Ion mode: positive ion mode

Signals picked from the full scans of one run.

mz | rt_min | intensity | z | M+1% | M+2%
522.556 | 7.05 | 4.8e3 | - | - | -
787.001 | 7.05 | 4.1e3 | 1 | 57 | -
282.673 | 7.06 | 2.7e4 | - | - | -
370.366 | 7.06 | 1.1e4 | 1 | 21 | -
808.021 | 7.06 | 1.0e4 | 2 | 108 | -
291.646 | 7.06 | 8.1e3 | 2 | 35 | -
523.822 | 7.06 | 7.1e3 | - | - | -
527.601 | 7.06 | 4.8e3 | - | - | -
797.034 | 7.06 | 4.5e3 | 2 | 100 | -
295.185 | 7.06 | 4.1e3 | - | - | -
388.204 | 7.06 | 3.7e3 | 2 | 48 | -
552.332 | 7.06 | 1.8e4 | 2 | 47 | -
530.376 | 7.06 | 1.6e4 | - | - | -
294.188 | 7.06 | 1.5e4 | 2 | 45 | -
535.357 | 7.06 | 1.4e4 | 1 | 37 | -
808.029 | 7.06 | 1.2e4 | 2 | 94 | -
311.163 | 7.06 | 1.0e4 | 2 | 33 | -
303.192 | 7.06 | 8.8e3 | 2 | 42 | -
839.522 | 7.06 | 6.7e3 | 2 | 84 | -
375.216 | 7.06 | 6.2e3 | 3 | 59 | -
312.162 | 7.06 | 5.0e3 | - | - | -
510.773 | 7.06 | 4.0e3 | - | - | -
546.775 | 7.07 | 3.2e4 | - | - | -
805.028 | 7.07 | 1.6e4 | 2 | 104 | -
535.858 | 7.07 | 1.5e4 | 2 | 34 | -
592.346 | 7.07 | 1.1e4 | 1 | 35 | -
554.334 | 7.07 | 1.1e4 | 2 | 68 | -
291.170 | 7.07 | 1.0e4 | - | - | -
546.899 | 7.07 | 6.5e3 | - | - | -
630.303 | 7.07 | 5.7e3 | - | - | -
272.659 | 7.07 | 4.5e3 | - | - | -
323.638 | 7.07 | 1.7e4 | 2 | 31 | -
442.388 | 7.07 | 1.3e4 | 1 | 28 | -
600.401 | 7.07 | 1.2e4 | 1 | 27 | -
626.304 | 7.07 | 9.3e3 | 1 | 25 | 27
332.628 | 7.07 | 7.9e3 | 2 | 35 | -
512.418 | 7.07 | 3.9e3 | - | - | -
631.329 | 7.08 | 2.8e4 | 1 | 24 | -
646.276 | 7.08 | 2.0e4 | 1 | 45 | 20
625.312 | 7.08 | 1.7e4 | - | - | -
614.335 | 7.08 | 1.1e4 | 1 | 27 | -
315.649 | 7.08 | 7.0e3 | 1 | 25 | -
735.415 | 7.08 | 6.5e3 | 1 | 41 | -
467.298 | 7.08 | 4.3e3 | - | - | -
622.383 | 7.08 | 4.2e3 | - | - | -
585.829 | 7.08 | 4.1e3 | 2 | 54 | -
396.382 | 7.09 | 1.2e4 | 1 | 27 | -
468.397 | 7.09 | 4.8e3 | - | - | -
339.289 | 7.10 | 8.5e3 | 1 | 24 | -
501.336 | 7.10 | 7.2e3 | 1 | 40 | -
429.319 | 7.10 | 4.6e3 | - | - | -
475.281 | 7.11 | 8.0e3 | 1 | 25 | -
143.995 | 7.11 | 5.9e3 | - | - | -
167.013 | 7.11 | 6.2e3 | - | - | -
372.275 | 7.11 | 4.4e3 | - | - | -
535.333 | 7.11 | 4.0e3 | - | - | -
441.298 | 7.12 | 8.9e3 | 1 | 28 | -
385.293 | 7.12 | 5.5e3 | - | - | -
297.241 | 7.12 | 5.2e3 | - | - | -
128.019 | 7.12 | 4.0e3 | - | - | -
503.243 | 7.13 | 1.6e4 | - | - | -
214.918 | 7.13 | 9.7e3 | - | - | -
265.656 | 7.13 | 4.0e3 | - | - | -
354.282 | 7.13 | 3.9e3 | - | - | -
273.646 | 7.13 | 2.5e4 | 2 | 29 | -
490.327 | 7.13 | 2.2e4 | 1 | 26 | -
508.572 | 7.13 | 2.2e4 | - | - | -
367.320 | 7.13 | 2.1e4 | 1 | 23 | -
336.326 | 7.13 | 3.8e3 | - | - | -
488.358 | 7.14 | 2.3e4 | - | - | -
724.529 | 7.14 | 4.6e3 | - | - | -
425.265 | 7.14 | 1.2e4 | 1 | 27 | -
403.283 | 7.14 | 6.1e3 | 1 | 27 | -
400.274 | 7.14 | 3.9e3 | - | - | -
217.107 | 7.15 | 6.1e3 | - | - | -
572.613 | 7.15 | 5.0e3 | - | - | -
634.336 | 7.15 | 1.6e4 | 1 | 32 | -
84.960 | 7.15 | 1.1e4 | - | - | -
588.342 | 7.15 | 1.1e4 | 1 | 32 | 14
513.294 | 7.15 | 9.4e3 | - | - | -
550.810 | 7.15 | 7.5e3 | - | - | -
286.681 | 7.15 | 7.5e3 | 2 | 43 | -
657.340 | 7.15 | 5.6e3 | 1 | 35 | -
336.647 | 7.15 | 5.2e3 | - | - | -
651.325 | 7.15 | 5.0e3 | 1 | 38 | -
569.360 | 7.15 | 4.5e3 | 2 | 66 | -
110.008 | 7.17 | 7.9e3 | - | - | -
428.335 | 7.17 | 4.9e3 | - | - | -
472.365 | 7.17 | 3.8e3 | - | - | -
142.978 | 7.18 | 1.1e4 | - | - | -
225.911 | 7.18 | 9.1e3 | - | - | -
603.533 | 7.19 | 6.7e3 | 1 | 38 | -
706.526 | 7.19 | 5.2e3 | 1 | 43 | -
409.165 | 7.20 | 3.8e3 | - | - | -
282.635 | 7.20 | 1.8e4 | - | - | -
564.262 | 7.20 | 1.6e4 | - | - | -
359.151 | 7.20 | 1.2e4 | 1 | 20 | -
549.297 | 7.20 | 7.7e3 | - | - | -
325.199 | 7.20 | 7.6e3 | - | - | -
285.221 | 7.21 | 1.4e4 | 1 | 21 | -
